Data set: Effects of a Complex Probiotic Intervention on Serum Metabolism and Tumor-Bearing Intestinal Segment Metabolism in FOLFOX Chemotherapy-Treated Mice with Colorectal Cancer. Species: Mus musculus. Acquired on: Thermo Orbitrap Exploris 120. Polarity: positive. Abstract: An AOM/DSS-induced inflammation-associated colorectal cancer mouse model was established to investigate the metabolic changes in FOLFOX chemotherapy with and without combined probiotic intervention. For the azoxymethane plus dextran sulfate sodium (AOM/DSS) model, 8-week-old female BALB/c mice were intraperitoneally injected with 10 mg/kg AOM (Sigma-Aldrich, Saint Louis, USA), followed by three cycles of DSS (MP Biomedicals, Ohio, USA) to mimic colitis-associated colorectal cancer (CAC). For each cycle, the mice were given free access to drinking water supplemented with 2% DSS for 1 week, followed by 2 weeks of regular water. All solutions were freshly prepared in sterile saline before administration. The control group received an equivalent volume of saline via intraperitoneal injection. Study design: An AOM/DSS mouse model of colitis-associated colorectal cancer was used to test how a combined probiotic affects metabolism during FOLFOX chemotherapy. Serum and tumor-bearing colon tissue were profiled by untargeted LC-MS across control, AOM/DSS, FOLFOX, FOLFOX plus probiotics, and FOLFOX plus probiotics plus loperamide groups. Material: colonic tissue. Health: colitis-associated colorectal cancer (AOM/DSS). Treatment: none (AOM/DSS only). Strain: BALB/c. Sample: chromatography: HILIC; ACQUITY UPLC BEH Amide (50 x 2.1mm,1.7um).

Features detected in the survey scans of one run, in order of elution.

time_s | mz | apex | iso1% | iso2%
71 | 444.056 | 9.6e5 | - | -
71 | 1196.086 | 9.3e5 | 20 | 66
71 | 79.452 | 9.2e5 | - | -
71 | 181.037 | 7.9e5 | - | -
71 | 872.076 | 7.5e5 | - | -
71 | 391.053 | 7.3e5 | - | -
71 | 605.062 | 6.8e5 | 58 | 96
71 | 551.061 | 6.6e5 | - | -
71 | 662.060 | 6.3e5 | - | -
71 | 1190.095 | 6.2e5 | 24 | -
71 | 289.041 | 5.9e5 | - | -
71 | 871.077 | 5.2e5 | - | -
71 | 79.674 | 5.1e5 | - | -
71 | 78.786 | 5.0e5 | - | -
71 | 656.069 | 4.7e5 | - | -
71 | 344.041 | 3.8e5 | - | -
71 | 821.070 | 3.8e5 | - | -
71 | 664.057 | 3.7e5 | - | -
71 | 395.047 | 3.5e5 | - | -
71 | 503.050 | 3.2e5 | - | -
71 | 495.063 | 3.2e5 | - | -
71 | 819.072 | 3.1e5 | - | -
71 | 389.056 | 2.9e5 | - | -
71 | 419.551 | 2.1e5 | - | -
71 | 79.896 | 2.0e5 | - | -
71 | 714.998 | 1.4e5 | - | -
71 | 715.145 | 1.3e5 | - | -
71 | 654.072 | 1.1e5 | - | -
71 | 1033.082 | 1.0e5 | - | -
71 | 603.065 | 3.3e5 | - | -
71 | 472.555 | 1.4e5 | - | -
71 | 666.054 | 1.2e5 | - | -
71 | 715.128 | 1.1e5 | - | -
71 | 1110.590 | 1.1e5 | - | -
72 | 173.085 | 1.9e5 | - | -
74 | 180.032 | 9.0e5 | - | -
74 | 185.059 | 1.9e5 | - | -
74 | 211.996 | 1.8e5 | - | -
74 | 825.063 | 1.6e5 | - | -
74 | 610.184 | 1.1e5 | - | -
75 | 88.112 | 1.6e6 | - | -
75 | 741.098 | 1.1e6 | - | -
75 | 743.095 | 8.3e5 | - | -
75 | 210.135 | 8.3e5 | - | -
75 | 716.024 | 5.6e5 | - | -
75 | 154.072 | 5.4e5 | - | -
75 | 745.092 | 4.5e5 | - | -
75 | 227.970 | 4.1e5 | - | -
75 | 722.016 | 2.9e5 | - | -
75 | 739.987 | 2.7e5 | - | -
75 | 243.944 | 2.7e5 | - | -
75 | 747.089 | 2.7e5 | - | -
75 | 110.035 | 2.6e5 | - | -
75 | 740.085 | 2.4e5 | - | -
75 | 345.002 | 2.1e5 | - | -
75 | 738.088 | 1.9e5 | - | -
75 | 358.979 | 1.9e5 | - | -
75 | 736.091 | 1.7e5 | - | -
75 | 368.078 | 1.7e5 | - | -
75 | 213.955 | 1.4e5 | - | -
75 | 98.096 | 1.2e5 | - | -
75 | 311.040 | 1.2e6 | - | -
75 | 119.035 | 8.4e5 | 9 | -
75 | 375.144 | 6.1e5 | - | -
75 | 277.061 | 5.5e5 | - | -
75 | 200.078 | 5.4e5 | - | -
75 | 115.063 | 4.3e5 | - | -
75 | 168.051 | 3.8e5 | - | -
75 | 261.088 | 3.6e5 | - | -
75 | 529.338 | 3.2e5 | 45 | -
75 | 183.100 | 2.6e5 | - | -
75 | 251.101 | 2.4e5 | - | -
75 | 368.999 | 2.3e5 | - | -
75 | 160.061 | 2.1e5 | - | -
75 | 393.225 | 2.1e5 | - | -
75 | 774.541 | 2.1e5 | - | -
75 | 744.589 | 2.0e5 | 39 | -
75 | 726.540 | 1.9e5 | - | -
75 | 742.084 | 1.9e5 | - | -
75 | 510.451 | 1.8e5 | - | -
75 | 272.086 | 1.4e5 | - | -
75 | 397.126 | 1.4e5 | - | -
75 | 444.928 | 1.2e5 | - | -
75 | 512.139 | 1.2e5 | - | -
75 | 658.510 | 1.2e5 | - | -
75 | 728.558 | 1.1e5 | - | -
75 | 141.006 | 1.1e5 | - | -
75 | 512.415 | 1.1e5 | - | -
75 | 157.076 | 9.8e4 | - | -
76 | 196.983 | 1.6e6 | - | -
76 | 404.142 | 1.4e6 | 13 | -
76 | 227.125 | 1.1e6 | - | -
76 | 212.957 | 8.5e5 | - | -
76 | 808.584 | 7.9e5 | 47 | -
76 | 505.037 | 6.2e5 | - | -
76 | 806.568 | 5.7e5 | 58 | -
76 | 331.030 | 4.8e5 | - | -
76 | 768.552 | 4.5e5 | - | -
76 | 752.558 | 3.9e5 | 53 | -
76 | 748.527 | 3.8e5 | 51 | -
76 | 333.022 | 3.7e5 | - | -
76 | 317.048 | 3.6e5 | - | -
76 | 136.048 | 3.5e5 | - | -
76 | 152.022 | 3.4e5 | - | -
76 | 467.068 | 3.3e5 | 31 | 53
76 | 160.024 | 3.2e5 | - | -
76 | 347.008 | 3.1e5 | - | -
76 | 756.553 | 3.1e5 | - | -
76 | 483.046 | 3.1e5 | - | -
76 | 353.024 | 2.6e5 | - | -
76 | 415.208 | 2.6e5 | - | -
76 | 507.035 | 2.5e5 | - | -
76 | 768.590 | 2.4e5 | 41 | -
76 | 570.457 | 2.4e5 | 43 | -
76 | 832.583 | 2.3e5 | 65 | -
76 | 702.542 | 2.2e5 | - | -
76 | 482.405 | 2.2e5 | 33 | -
76 | 232.960 | 2.1e5 | - | -
76 | 365.978 | 1.7e5 | - | -
76 | 772.524 | 1.7e5 | 60 | -
76 | 566.381 | 1.6e5 | - | -
76 | 438.379 | 1.6e5 | - | -
76 | 200.054 | 1.6e5 | - | -
76 | 790.536 | 1.6e5 | - | -
76 | 195.099 | 1.5e5 | - | -
76 | 776.557 | 1.5e5 | - | -
76 | 813.617 | 1.4e5 | 61 | -
76 | 214.955 | 1.2e5 | - | -
76 | 136.038 | 9.9e4 | - | -
77 | 248.124 | 1.5e6 | 11 | -
77 | 181.009 | 1.4e6 | 7 | -
77 | 784.584 | 1.2e6 | - | -
77 | 724.527 | 6.0e5 | - | -
77 | 297.126 | 5.7e5 | - | -
77 | 787.603 | 4.9e5 | - | -
77 | 257.062 | 4.1e5 | - | -
77 | 780.550 | 3.5e5 | 62 | -
77 | 251.996 | 2.0e5 | - | -
77 | 282.982 | 2.0e5 | - | -
77 | 820.525 | 1.8e5 | - | -
77 | 796.524 | 1.8e5 | - | -
77 | 792.551 | 1.7e5 | 46 | -
77 | 198.982 | 1.5e5 | - | -
77 | 223.094 | 1.4e5 | - | -
77 | 235.107 | 1.3e5 | - | -
77 | 267.008 | 1.1e5 | - | -
77 | 848.555 | 1.1e5 | - | -
77 | 746.511 | 1.0e5 | - | -
77 | 556.442 | 1.0e5 | - | -
77 | 286.080 | 7.2e5 | - | -
77 | 750.542 | 5.0e5 | 49 | -
77 | 236.018 | 2.9e5 | - | -
77 | 804.551 | 2.7e5 | 72 | -
77 | 572.334 | 1.8e5 | - | -
77 | 766.537 | 1.8e5 | 58 | -
77 | 754.534 | 1.8e5 | - | -
77 | 137.019 | 1.7e5 | - | -
77 | 764.523 | 1.6e5 | - | -
77 | 231.097 | 1.5e5 | - | -
77 | 438.127 | 1.4e5 | - | -
77 | 718.538 | 1.2e5 | - | -
77 | 775.545 | 9.9e4 | - | -
78 | 240.095 | 3.3e5 | - | -
78 | 129.066 | 2.7e5 | - | -
78 | 218.113 | 2.5e5 | - | -
78 | 508.436 | 2.2e5 | - | -
78 | 558.319 | 1.7e5 | - | -
78 | 238.015 | 1.5e5 | - | -
78 | 770.510 | 1.5e5 | 55 | -
78 | 746.567 | 1.4e5 | - | -
78 | 442.931 | 1.3e5 | - | -
78 | 426.957 | 1.1e5 | - | -
79 | 256.069 | 2.6e5 | - | -
79 | 371.167 | 1.6e5 | - | -
79 | 506.420 | 1.6e5 | 42 | -
79 | 394.147 | 1.1e5 | - | -
79 | 830.564 | 1.0e5 | - | -
80 | 652.337 | 1.1e6 | 39 | 12
80 | 504.404 | 4.8e5 | 37 | -
80 | 352.165 | 3.4e5 | 23 | -
80 | 258.108 | 3.1e5 | - | -
80 | 674.319 | 3.0e5 | 38 | -
80 | 241.129 | 3.0e5 | - | -
80 | 757.556 | 1.6e5 | - | -
80 | 798.540 | 1.6e5 | - | -
80 | 377.230 | 1.5e5 | - | -
80 | 170.092 | 1.4e5 | - | -
80 | 599.312 | 1.3e5 | - | -
80 | 690.293 | 1.1e5 | - | -
81 | 482.421 | 1.0e6 | 34 | 8
81 | 538.281 | 6.7e5 | 27 | -
81 | 554.255 | 5.8e5 | 37 | 13
81 | 516.299 | 5.3e5 | 26 | -
81 | 561.356 | 3.9e5 | 32 | -
81 | 480.278 | 3.8e5 | 36 | -
81 | 498.288 | 2.8e5 | 32 | -
81 | 466.389 | 2.4e5 | 30 | -
81 | 303.092 | 2.2e5 | - | -
81 | 576.237 | 2.0e5 | - | -
81 | 560.263 | 1.7e5 | - | -
